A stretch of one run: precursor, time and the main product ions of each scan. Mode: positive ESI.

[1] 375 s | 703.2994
299.988 (3) / 469.151 (9) / 470.151 (3) / 483.156 (8) / 484.170 (6) / 497.185 (16) / 500.205 (4) / 537.304 (4) / 538.309 (5) / 542.198 (4) / 544.191 (3) / 557.203 (4) / 558.191 (4) / 629.217 (3) / 630.226 (3) / 631.236 (5) / 645.260 (4) / 657.253 (15) / 658.263 (17) / 659.258 (10) / 660.283 (5) / 677.282 (3) / 685.307 (6) / 694.697 (3) / 699.361 (15) / 700.362 (28) / 701.354 (16) / 703.299 (100)

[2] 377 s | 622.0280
184.966 (10) / 187.023 (10) / 215.005 (13) / 249.974 (9) / 263.089 (13) / 265.955 (15) / 280.889 (12) / 288.930 (12) / 300.860 (11) / 308.304 (14) / 318.825 (10) / 327.947 (10) / 349.991 (18) / 350.942 (10) / 395.105 (14) / 395.973 (11) / 413.961 (9) / 519.342 (11) / 519.982 (9) / 520.018 (12) / 531.142 (9) / 536.149 (11) / 558.036 (11) / 582.775 (9) / 585.333 (9) / 589.204 (16) / 607.134 (10) / 622.030 (100)

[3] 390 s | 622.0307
158.934 (8) / 191.963 (7) / 224.136 (12) / 227.957 (9) / 232.899 (7) / 243.938 (12) / 245.903 (7) / 265.952 (10) / 281.171 (8) / 286.060 (7) / 288.867 (7) / 291.938 (10) / 303.140 (7) / 316.039 (7) / 331.880 (8) / 331.953 (7) / 342.026 (7) / 375.931 (9) / 393.311 (7) / 395.950 (9) / 416.951 (7) / 519.999 (8) / 533.137 (7) / 538.974 (8) / 539.996 (13) / 561.154 (8) / 575.244 (7) / 622.029 (100)

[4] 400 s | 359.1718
95.086 (5) / 131.003 (6) / 149.014 (9) / 156.037 (9) / 168.048 (7) / 173.016 (5) / 182.024 (7) / 191.024 (6) / 203.024 (4) / 228.059 (19) / 230.996 (5) / 231.074 (6) / 236.067 (5) / 237.060 (7) / 246.230 (5) / 251.041 (6) / 274.079 (7) / 278.146 (9) / 279.044 (9) / 287.194 (5) / 315.063 (4) / 319.187 (5) / 338.908 (5) / 340.246 (7) / 341.255 (4) / 353.160 (5) / 355.215 (4) / 359.172 (100)

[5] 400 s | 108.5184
87.005 (100) / 96.010 (100) / 98.869 (27) / 99.005 (67)

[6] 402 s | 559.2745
111.044 (16) / 125.093 (6) / 169.089 (26) / 187.054 (13) / 187.099 (65) / 188.097 (8) / 192.882 (8) / 227.128 (22) / 233.095 (14) / 245.136 (13) / 271.032 (6) / 273.259 (6) / 318.268 (8) / 348.890 (10) / 356.905 (6) / 358.799 (8) / 373.186 (22) / 374.081 (6) / 392.149 (10) / 420.914 (16) / 421.056 (8) / 424.823 (10) / 488.782 (8) / 500.201 (8) / 512.816 (9) / 514.042 (6) / 544.234 (8) / 559.274 (100)

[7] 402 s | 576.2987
152.043 (12) / 169.056 (16) / 169.093 (12) / 171.095 (11) / 184.085 (18) / 187.097 (100) / 188.103 (9) / 221.049 (10) / 227.126 (22) / 252.965 (11) / 302.806 (12) / 316.880 (12) / 337.107 (9) / 349.141 (20) / 361.929 (9) / 373.151 (11) / 373.197 (36) / 395.179 (10) / 461.146 (14) / 470.854 (9) / 482.863 (9) / 503.245 (11) / 515.096 (9) / 524.761 (10) / 532.012 (12) / 557.315 (20) / 559.288 (26) / 560.281 (13)

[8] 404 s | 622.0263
127.040 (7) / 144.929 (9) / 207.045 (8) / 208.962 (7) / 211.975 (9) / 232.921 (8) / 245.940 (26) / 247.935 (9) / 301.983 (8) / 307.056 (9) / 322.137 (8) / 324.157 (8) / 333.944 (8) / 367.970 (7) / 375.866 (8) / 410.941 (9) / 431.159 (7) / 445.140 (8) / 455.991 (11) / 464.111 (7) / 464.971 (7) / 517.853 (10) / 525.694 (9) / 529.228 (8) / 558.796 (7) / 619.281 (31) / 620.292 (14) / 622.025 (100)

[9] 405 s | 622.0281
115.962 (6) / 150.038 (7) / 157.065 (6) / 203.033 (11) / 207.984 (8) / 249.086 (8) / 283.000 (6) / 283.020 (8) / 286.916 (6) / 299.025 (7) / 305.917 (8) / 323.873 (13) / 326.253 (8) / 331.960 (9) / 345.079 (6) / 351.962 (9) / 366.152 (7) / 386.940 (6) / 392.677 (6) / 414.962 (8) / 416.944 (6) / 477.983 (6) / 478.702 (8) / 558.037 (11) / 558.712 (8) / 602.157 (8) / 619.290 (15) / 622.029 (100)

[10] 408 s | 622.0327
109.030 (7) / 123.119 (6) / 140.006 (7) / 194.935 (6) / 203.992 (7) / 206.971 (5) / 227.922 (6) / 243.916 (5) / 245.939 (5) / 247.728 (8) / 265.325 (10) / 290.925 (9) / 291.910 (5) / 309.956 (13) / 333.946 (7) / 340.873 (8) / 366.117 (8) / 455.997 (8) / 475.964 (9) / 489.866 (6) / 522.812 (7) / 551.099 (7) / 558.007 (6) / 577.264 (7) / 593.555 (6) / 618.811 (9) / 619.277 (9) / 622.029 (100)

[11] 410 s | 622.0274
80.871 (6) / 125.990 (5) / 141.033 (6) / 158.969 (8) / 178.047 (7) / 209.069 (8) / 227.963 (6) / 264.906 (7) / 280.937 (6) / 282.974 (7) / 290.003 (6) / 300.995 (5) / 349.968 (5) / 367.269 (5) / 370.083 (6) / 426.115 (5) / 481.819 (6) / 488.854 (6) / 506.850 (5) / 540.001 (10) / 574.321 (7) / 575.198 (5) / 577.116 (5) / 580.938 (5) / 581.078 (5) / 592.685 (7) / 619.291 (5) / 622.031 (100)

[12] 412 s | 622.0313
90.977 (6) / 145.000 (9) / 229.925 (16) / 249.906 (9) / 249.976 (6) / 263.945 (7) / 288.994 (6) / 289.954 (6) / 290.926 (6) / 291.932 (6) / 300.885 (6) / 332.933 (8) / 337.103 (12) / 347.994 (8) / 393.987 (9) / 420.089 (7) / 454.908 (10) / 455.202 (8) / 455.988 (25) / 464.839 (6) / 476.040 (7) / 476.990 (6) / 477.977 (7) / 487.165 (6) / 558.031 (8) / 558.787 (6) / 619.253 (20) / 622.030 (100)

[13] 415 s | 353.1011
121.104 (7) / 145.026 (7) / 178.074 (7) / 179.032 (7) / 185.074 (7) / 194.113 (6) / 219.080 (8) / 226.078 (7) / 233.209 (8) / 242.923 (5) / 299.056 (5) / 308.023 (6) / 309.168 (6) / 313.074 (6) / 313.886 (6) / 320.072 (6) / 321.041 (13) / 324.052 (6) / 330.953 (9) / 335.064 (6) / 335.092 (8) / 337.074 (10) / 338.074 (7) / 340.112 (7) / 351.147 (7) / 351.210 (7) / 351.289 (6) / 353.102 (100)

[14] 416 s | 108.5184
81.034 (61) / 87.005 (100) / 95.031 (89) / 96.012 (61) / 97.955 (89)

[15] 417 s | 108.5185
87.005 (84) / 95.008 (17) / 96.010 (100) / 104.038 (18)

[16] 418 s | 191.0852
148.098 (8) / 149.952 (7) / 166.082 (10) / 189.053 (4) / 189.070 (12) / 191.088 (100)

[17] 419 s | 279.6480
80.952 (49) / 82.945 (46) / 104.109 (56) / 109.103 (63) / 116.984 (41) / 149.019 (49) / 171.118 (46) / 180.953 (100) / 187.925 (39) / 201.922 (54) / 210.968 (37) / 213.917 (54) / 216.985 (68) / 241.111 (41) / 265.251 (46)

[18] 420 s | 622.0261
226.123 (9) / 227.926 (6) / 233.004 (8) / 243.942 (13) / 247.941 (8) / 271.941 (7) / 289.941 (19) / 300.911 (6) / 301.037 (6) / 305.000 (9) / 317.067 (6) / 352.944 (10) / 357.153 (8) / 365.063 (7) / 379.780 (7) / 413.977 (9) / 454.134 (7) / 534.899 (8) / 535.774 (7) / 537.943 (9) / 559.240 (9) / 560.043 (10) / 572.969 (9) / 574.062 (9) / 578.275 (7) / 587.564 (7) / 618.952 (7) / 622.030 (100)

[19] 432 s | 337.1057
90.978 (4) / 224.940 (2) / 237.111 (3) / 254.074 (3) / 255.847 (4) / 256.061 (2) / 267.051 (2) / 270.089 (2) / 275.776 (4) / 278.888 (3) / 282.288 (3) / 292.900 (3) / 295.044 (4) / 305.078 (4) / 310.108 (17) / 325.119 (2) / 335.188 (3) / 335.277 (3) / 337.104 (100)

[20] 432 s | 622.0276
223.936 (8) / 243.951 (8) / 247.928 (13) / 250.947 (7) / 269.945 (6) / 269.994 (8) / 291.015 (8) / 296.054 (6) / 309.947 (10) / 311.947 (6) / 322.854 (6) / 331.951 (8) / 338.097 (7) / 351.965 (7) / 415.968 (7) / 422.872 (6) / 444.260 (6) / 449.069 (8) / 455.997 (7) / 456.136 (8) / 511.104 (7) / 520.614 (7) / 553.929 (6) / 558.649 (7) / 562.581 (7) / 563.225 (6) / 619.153 (7) / 622.030 (100)

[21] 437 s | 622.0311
140.074 (5) / 204.875 (4) / 225.934 (5) / 244.922 (5) / 258.920 (7) / 312.938 (5) / 317.873 (6) / 331.276 (6) / 338.094 (5) / 360.720 (6) / 363.821 (4) / 388.902 (5) / 393.973 (4) / 410.961 (4) / 414.865 (4) / 430.167 (5) / 476.997 (9) / 477.988 (5) / 515.959 (5) / 527.313 (9) / 539.957 (5) / 540.010 (13) / 540.973 (6) / 546.840 (6) / 560.340 (5) / 565.270 (6) / 619.274 (9) / 622.031 (100)

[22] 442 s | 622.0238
177.974 (11) / 189.959 (12) / 245.937 (11) / 247.932 (12) / 286.937 (8) / 316.182 (10) / 337.105 (12) / 338.174 (10) / 348.062 (8) / 370.115 (8) / 393.977 (9) / 394.409 (9) / 403.145 (8) / 413.982 (8) / 437.040 (8) / 466.148 (8) / 483.870 (8) / 486.836 (8) / 503.974 (9) / 507.835 (9) / 516.984 (8) / 524.523 (9) / 540.004 (8) / 558.024 (14) / 597.295 (8) / 599.237 (9) / 619.855 (9) / 622.032 (100)

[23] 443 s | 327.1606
95.015 (7) / 125.085 (7) / 135.053 (6) / 159.080 (7) / 167.143 (7) / 169.063 (7) / 171.043 (6) / 190.876 (7) / 209.099 (6) / 211.073 (6) / 213.053 (15) / 226.059 (6) / 229.049 (8) / 239.069 (20) / 240.072 (16) / 242.055 (7) / 256.071 (7) / 259.093 (12) / 268.930 (9) / 271.103 (25) / 272.115 (7) / 274.911 (7) / 285.119 (12) / 297.010 (7) / 300.939 (10) / 306.108 (8) / 325.127 (6) / 327.165 (100)

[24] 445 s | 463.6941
93.070 (14) / 95.085 (17) / 105.067 (14) / 109.099 (37) / 134.996 (12) / 155.073 (12) / 187.147 (14) / 213.096 (11) / 240.899 (14) / 243.208 (12) / 246.860 (13) / 251.076 (17) / 261.218 (13) / 297.089 (11) / 305.007 (16) / 335.192 (13) / 335.258 (100) / 336.251 (21) / 337.262 (36) / 358.866 (15) / 373.063 (11) / 387.153 (15) / 392.891 (14) / 395.660 (12) / 398.070 (14) / 417.183 (11) / 456.171 (12) / 463.694 (41)

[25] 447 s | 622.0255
90.971 (9) / 125.991 (13) / 204.971 (9) / 229.920 (8) / 242.923 (6) / 269.220 (7) / 331.967 (9) / 337.885 (7) / 373.960 (8) / 377.084 (6) / 393.967 (6) / 405.848 (6) / 415.973 (6) / 454.782 (9) / 469.108 (6) / 486.819 (6) / 499.185 (7) / 505.239 (11) / 511.243 (9) / 525.181 (6) / 525.415 (8) / 539.169 (6) / 548.977 (7) / 558.019 (9) / 574.298 (9) / 576.014 (7) / 618.424 (6) / 622.028 (100)

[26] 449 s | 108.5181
87.004 (100) / 96.010 (25) / 98.012 (41)

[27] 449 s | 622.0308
87.043 (6) / 147.082 (8) / 190.972 (7) / 197.141 (8) / 204.976 (10) / 217.170 (7) / 247.941 (10) / 251.115 (8) / 265.949 (11) / 274.064 (10) / 301.183 (9) / 303.038 (6) / 321.242 (7) / 335.186 (6) / 337.109 (8) / 340.840 (8) / 477.984 (10) / 501.865 (8) / 505.240 (8) / 536.135 (7) / 545.799 (7) / 559.002 (6) / 585.054 (7) / 603.396 (8) / 606.235 (8) / 609.290 (7) / 620.446 (20) / 622.030 (100)

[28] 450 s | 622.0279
89.059 (8) / 113.135 (10) / 133.086 (8) / 177.115 (11) / 209.034 (7) / 223.767 (11) / 267.950 (9) / 277.218 (14) / 290.929 (7) / 354.761 (8) / 365.130 (12) / 391.198 (7) / 393.961 (8) / 416.951 (14) / 423.149 (9) / 441.786 (14) / 455.981 (12) / 465.997 (8) / 529.328 (7) / 545.198 (8) / 555.489 (8) / 558.023 (8) / 571.812 (9) / 576.431 (13) / 598.713 (8) / 619.358 (9) / 620.439 (26) / 622.031 (100)

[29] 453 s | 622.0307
178.983 (6) / 187.974 (6) / 204.965 (6) / 211.061 (6) / 243.946 (6) / 245.942 (7) / 248.981 (5) / 277.224 (8) / 294.215 (5) / 300.994 (10) / 316.937 (8) / 333.955 (9) / 337.115 (6) / 338.234 (6) / 350.942 (5) / 354.088 (7) / 366.152 (5) / 366.960 (6) / 369.064 (6) / 391.875 (7) / 477.986 (10) / 486.903 (6) / 540.007 (7) / 554.995 (8) / 558.014 (8) / 619.238 (6) / 620.448 (8) / 622.031 (100)

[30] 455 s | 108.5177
77.997 (20) / 87.004 (49) / 96.007 (100) / 98.951 (12)

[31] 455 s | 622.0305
185.947 (6) / 197.135 (5) / 247.933 (6) / 251.920 (8) / 263.951 (9) / 265.947 (6) / 290.933 (10) / 291.937 (8) / 316.990 (6) / 324.866 (8) / 341.026 (7) / 351.960 (7) / 401.161 (7) / 419.909 (5) / 455.985 (7) / 465.020 (6) / 476.010 (6) / 476.751 (8) / 477.211 (8) / 517.229 (8) / 540.012 (6) / 541.005 (9) / 558.019 (11) / 565.125 (8) / 598.581 (6) / 609.951 (6) / 619.262 (6) / 622.027 (100)

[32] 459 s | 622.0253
125.990 (7) / 186.991 (6) / 204.977 (7) / 213.057 (6) / 269.933 (7) / 270.970 (7) / 291.938 (6) / 311.931 (6) / 313.210 (7) / 329.186 (6) / 331.954 (15) / 358.907 (6) / 362.978 (6) / 365.134 (10) / 413.973 (13) / 418.186 (9) / 444.113 (6) / 462.167 (6) / 482.150 (6) / 488.552 (10) / 505.782 (7) / 513.989 (8) / 539.995 (10) / 567.956 (8) / 575.782 (7) / 576.813 (8) / 584.890 (6) / 622.034 (100)

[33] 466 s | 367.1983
98.986 (100) / 113.133 (31) / 124.941 (54) / 136.932 (26) / 186.030 (18) / 204.890 (19) / 242.033 (21) / 255.065 (28) / 266.902 (22) / 299.063 (16) / 315.850 (16) / 323.255 (41) / 342.855 (25) / 347.265 (35) / 351.975 (18) / 353.233 (32) / 365.137 (19) / 365.268 (14) / 365.304 (21) / 365.663 (14)

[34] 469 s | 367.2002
98.960 (5) / 98.983 (28) / 113.135 (6) / 116.997 (5) / 124.936 (5) / 142.946 (6) / 166.005 (5) / 173.127 (6) / 190.968 (7) / 222.954 (4) / 229.093 (6) / 252.934 (5) / 255.046 (6) / 255.073 (13) / 267.113 (7) / 277.002 (7) / 302.871 (5) / 303.141 (7) / 324.232 (7) / 325.077 (7) / 341.850 (4) / 347.240 (3) / 348.319 (3) / 349.210 (6) / 361.945 (7) / 365.138 (16) / 367.200 (100)

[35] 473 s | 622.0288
111.082 (6) / 135.000 (6) / 140.069 (5) / 149.946 (5) / 217.003 (6) / 245.872 (5) / 245.931 (13) / 252.133 (6) / 271.988 (5) / 285.917 (8) / 287.948 (7) / 294.859 (5) / 300.924 (6) / 311.933 (6) / 313.139 (6) / 315.198 (6) / 329.965 (5) / 337.079 (5) / 367.198 (7) / 393.963 (5) / 422.322 (7) / 477.981 (5) / 540.007 (20) / 540.961 (5) / 601.731 (5) / 605.084 (5) / 618.074 (7) / 622.026 (100)

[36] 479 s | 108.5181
87.004 (100) / 96.005 (30) / 98.014 (17) / 105.012 (13)

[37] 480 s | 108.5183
86.004 (27) / 87.006 (77) / 95.012 (22) / 96.009 (100)

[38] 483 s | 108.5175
87.005 (13) / 97.558 (13) / 97.622 (5) / 98.294 (8) / 98.512 (100)

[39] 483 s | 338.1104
111.080 (50) / 119.086 (69) / 123.124 (69) / 126.117 (62) / 135.103 (45) / 180.018 (67) / 257.254 (60) / 264.867 (74) / 302.890 (57) / 318.075 (38) / 318.184 (67) / 336.157 (38) / 336.330 (50) / 338.111 (100)

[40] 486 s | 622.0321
145.026 (8) / 177.024 (9) / 186.968 (7) / 187.943 (8) / 208.961 (7) / 212.904 (7) / 227.990 (8) / 243.943 (9) / 245.933 (9) / 265.931 (7) / 268.924 (7) / 287.959 (10) / 289.940 (8) / 291.941 (8) / 292.240 (8) / 309.954 (10) / 311.982 (11) / 325.183 (9) / 423.265 (9) / 455.987 (8) / 475.122 (8) / 522.045 (13) / 540.004 (8) / 552.925 (8) / 584.197 (7) / 591.153 (7) / 618.975 (7) / 622.031 (100)

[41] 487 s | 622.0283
243.155 (6) / 245.936 (8) / 247.900 (5) / 250.971 (7) / 290.926 (13) / 305.963 (6) / 308.930 (7) / 320.941 (5) / 323.964 (5) / 332.954 (5) / 365.142 (7) / 370.853 (6) / 377.168 (5) / 385.176 (5) / 407.039 (5) / 418.962 (5) / 432.523 (7) / 477.995 (8) / 500.880 (5) / 534.802 (6) / 536.753 (5) / 551.476 (5) / 560.626 (5) / 561.789 (5) / 563.104 (5) / 572.595 (7) / 607.253 (7) / 622.031 (100)

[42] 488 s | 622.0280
159.121 (8) / 223.971 (8) / 245.930 (6) / 254.998 (6) / 265.927 (8) / 266.931 (6) / 287.083 (9) / 287.951 (7) / 300.980 (7) / 320.936 (7) / 331.946 (11) / 353.946 (8) / 398.958 (8) / 417.858 (8) / 439.842 (7) / 441.004 (8) / 457.186 (7) / 488.918 (7) / 517.236 (8) / 536.122 (10) / 552.113 (7) / 560.196 (6) / 569.616 (7) / 578.836 (6) / 596.108 (7) / 602.565 (8) / 607.251 (12) / 622.023 (100)

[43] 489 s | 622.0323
124.082 (16) / 205.962 (19) / 208.928 (11) / 208.967 (11) / 226.979 (14) / 243.095 (13) / 250.930 (11) / 252.934 (13) / 269.943 (12) / 274.930 (12) / 286.930 (17) / 287.957 (11) / 311.006 (16) / 328.918 (11) / 339.155 (12) / 350.036 (13) / 393.968 (17) / 403.064 (16) / 403.120 (11) / 413.974 (12) / 450.974 (11) / 472.245 (11) / 473.193 (12) / 475.191 (11) / 476.024 (17) / 478.004 (20) / 555.120 (11) / 622.026 (100)

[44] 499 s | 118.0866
96.945 (4) / 118.087 (100)

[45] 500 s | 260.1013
83.023 (12) / 142.076 (11) / 174.033 (14) / 174.956 (13) / 174.985 (13) / 183.174 (29) / 184.052 (15) / 189.055 (72) / 191.098 (13) / 195.124 (15) / 201.055 (36) / 202.025 (12) / 203.040 (14) / 203.075 (12) / 205.051 (58) / 206.050 (14) / 207.050 (11) / 217.018 (13) / 217.050 (46) / 217.085 (21) / 227.070 (27) / 229.049 (96) / 230.888 (14) / 231.069 (22) / 241.217 (23) / 243.056 (16) / 244.071 (40) / 260.099 (100)

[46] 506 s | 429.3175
139.015 (4) / 159.077 (4) / 161.058 (6) / 176.026 (6) / 208.986 (4) / 224.922 (5) / 226.955 (8) / 278.919 (5) / 304.983 (6) / 311.812 (4) / 322.107 (3) / 326.714 (6) / 330.885 (5) / 344.934 (7) / 371.302 (3) / 381.193 (3) / 392.156 (3) / 407.163 (5) / 421.905 (4) / 422.140 (4) / 427.329 (4) / 427.406 (5) / 429.318 (100)

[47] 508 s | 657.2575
250.895 (6) / 251.939 (6) / 437.125 (7) / 440.150 (9) / 440.183 (8) / 441.193 (20) / 442.199 (9) / 446.466 (6) / 453.149 (8) / 453.902 (7) / 467.175 (23) / 468.203 (9) / 469.176 (6) / 470.185 (9) / 481.145 (8) / 482.150 (7) / 482.181 (8) / 483.166 (7) / 496.167 (20) / 555.705 (6) / 569.245 (12) / 570.238 (13) / 597.231 (100) / 598.238 (36) / 599.239 (24) / 629.265 (10) / 654.306 (9) / 657.264 (53)

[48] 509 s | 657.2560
135.124 (14) / 175.020 (12) / 207.918 (10) / 224.133 (10) / 285.060 (12) / 298.921 (12) / 302.066 (14) / 331.219 (11) / 390.088 (10) / 439.148 (14) / 440.105 (14) / 457.204 (12) / 469.200 (17) / 496.156 (24) / 513.222 (12) / 529.241 (16) / 569.237 (26) / 597.230 (57) / 598.247 (28) / 598.435 (14) / 599.231 (17) / 609.092 (16) / 614.495 (11) / 626.253 (11) / 635.508 (14) / 637.744 (18) / 655.292 (11) / 657.262 (100)

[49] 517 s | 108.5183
74.928 (68) / 77.905 (94) / 86.006 (94) / 95.023 (100)

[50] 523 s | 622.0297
87.044 (6) / 163.112 (10) / 171.121 (11) / 174.097 (8) / 196.122 (7) / 226.977 (8) / 262.919 (7) / 268.083 (7) / 268.922 (8) / 286.931 (8) / 290.174 (17) / 305.051 (7) / 323.141 (9) / 329.963 (7) / 353.955 (6) / 413.981 (9) / 420.200 (9) / 491.352 (7) / 539.365 (8) / 540.008 (8) / 540.307 (7) / 557.990 (8) / 560.022 (8) / 576.986 (9) / 597.188 (8) / 619.376 (8) / 619.446 (14) / 622.027 (100)

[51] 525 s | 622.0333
149.099 (7) / 165.052 (9) / 227.929 (6) / 234.137 (6) / 243.936 (6) / 245.940 (7) / 260.109 (7) / 268.230 (8) / 331.953 (12) / 360.053 (8) / 367.265 (12) / 410.003 (7) / 429.197 (6) / 455.984 (6) / 459.143 (7) / 463.899 (10) / 502.737 (12) / 507.082 (8) / 513.218 (7) / 519.138 (7) / 521.319 (7) / 540.024 (9) / 559.015 (7) / 603.267 (6) / 619.366 (6) / 619.441 (46) / 620.444 (12) / 622.031 (100)

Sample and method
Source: Citrus sinensis
Acquired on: maXis 4G
Preparation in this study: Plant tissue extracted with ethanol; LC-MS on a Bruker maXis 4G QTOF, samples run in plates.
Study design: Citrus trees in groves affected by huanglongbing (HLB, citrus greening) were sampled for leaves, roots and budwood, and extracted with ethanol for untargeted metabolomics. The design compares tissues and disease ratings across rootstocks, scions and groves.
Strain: Hamlin
Material: Budwood
Health: Sick
Genotype: rootstock: Swingle
Hlb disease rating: 3.5
Project: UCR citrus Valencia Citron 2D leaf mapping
